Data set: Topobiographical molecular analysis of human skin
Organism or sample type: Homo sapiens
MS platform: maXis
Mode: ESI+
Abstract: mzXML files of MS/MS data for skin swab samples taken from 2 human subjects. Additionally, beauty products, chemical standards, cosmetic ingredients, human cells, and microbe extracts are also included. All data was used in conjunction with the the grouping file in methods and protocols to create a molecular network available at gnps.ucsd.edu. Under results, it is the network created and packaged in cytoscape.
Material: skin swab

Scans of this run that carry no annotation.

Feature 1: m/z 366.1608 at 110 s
<285.286, 100>
<330.695, 93>
<108.047, 89>
<286.272, 81>
<321.380, 81>
<336.845, 78>
<103.053, 74>
<288.199, 74>
<132.019, 70>
<343.201, 70>
<205.088, 63>

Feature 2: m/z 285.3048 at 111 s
<195.175, 100>
<111.083, 98>
<125.097, 60>
<101.059, 58>
<229.216, 58>
<283.122, 58>
<213.183, 55>
<239.149, 55>
<167.143, 52>
<223.215, 52>
<227.105, 52>
<135.116, 50>
<174.155, 50>
<191.068, 50>

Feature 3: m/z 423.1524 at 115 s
<291.086, 100>
<139.038, 54>
<123.045, 39>
<165.054, 16>
<223.095, 15>
<418.199, 11>
<246.070, 11>
<238.145, 11>
<348.919, 10>
<205.098, 9>
<218.070, 9>
<336.177, 9>
<241.142, 9>
<269.063, 8>

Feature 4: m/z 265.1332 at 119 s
<130.049, 100>
<120.080, 39>
<147.076, 24>
<136.076, 21>
<131.052, 18>
<129.066, 18>
<109.103, 14>
<103.052, 9>
<148.082, 8>
<247.105, 8>
<91.060, 7>
<123.118, 7>
<110.073, 6>
<137.083, 6>

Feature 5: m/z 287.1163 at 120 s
<285.277, 100>
<270.074, 64>
<285.167, 42>
<103.075, 29>
<170.060, 26>
<159.137, 24>
<139.033, 22>
<234.115, 22>
<277.136, 22>
<97.099, 21>
<244.150, 21>
<145.121, 20>
<163.050, 20>
<124.056, 19>

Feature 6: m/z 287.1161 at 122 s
<285.279, 100>
<242.075, 71>
<270.075, 67>
<169.059, 62>
<129.102, 57>
<123.051, 53>
<152.031, 46>
<105.032, 34>
<191.156, 34>
<179.055, 33>
<265.254, 33>
<143.115, 32>
<173.162, 32>
<228.154, 32>

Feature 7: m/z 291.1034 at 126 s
<139.039, 100>
<123.044, 40>
<165.054, 20>
<147.043, 16>
<207.063, 13>
<140.042, 10>
<124.049, 6>
<249.076, 5>
<119.049, 4>
<115.053, 4>
<289.125, 4>
<161.058, 4>
<181.050, 4>
<151.039, 3>

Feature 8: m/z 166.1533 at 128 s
<149.117, 100>
<117.091, 17>
<150.119, 16>
<141.054, 12>
<126.032, 9>
<131.107, 9>
<132.113, 8>
<144.047, 7>
<115.004, 6>
<133.021, 6>
<118.097, 5>
<149.046, 5>
<107.086, 5>
<112.047, 5>

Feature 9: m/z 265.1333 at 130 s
<130.050, 100>
<147.077, 15>
<136.074, 14>
<129.064, 14>
<131.050, 8>
<91.054, 7>
<248.094, 6>
<219.112, 4>
<116.072, 4>
<247.106, 4>
<148.083, 4>
<101.072, 3>
<102.055, 3>

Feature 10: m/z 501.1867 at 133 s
<303.124, 100>
<378.092, 57>
<149.076, 52>
<170.049, 52>
<203.107, 52>
<247.998, 52>
<104.057, 50>
<262.104, 50>
<377.232, 50>
<137.057, 48>
<218.035, 48>
<241.090, 48>
<295.105, 48>
<370.045, 48>

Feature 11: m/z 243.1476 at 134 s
<197.127, 100>
<168.090, 36>
<132.101, 32>
<129.065, 30>
<209.815, 12>
<129.088, 11>
<223.033, 11>
<198.130, 11>
<163.043, 10>
<200.138, 10>
<226.201, 10>
<141.064, 9>
<157.104, 9>
<213.053, 9>

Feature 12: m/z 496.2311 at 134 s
<185.082, 100>
<281.101, 29>
<347.133, 17>
<170.058, 10>
<209.077, 9>
<154.062, 9>
<139.040, 9>
<186.083, 9>
<475.994, 8>
<317.122, 8>
<125.060, 7>
<334.175, 7>
<156.037, 7>
<265.135, 7>
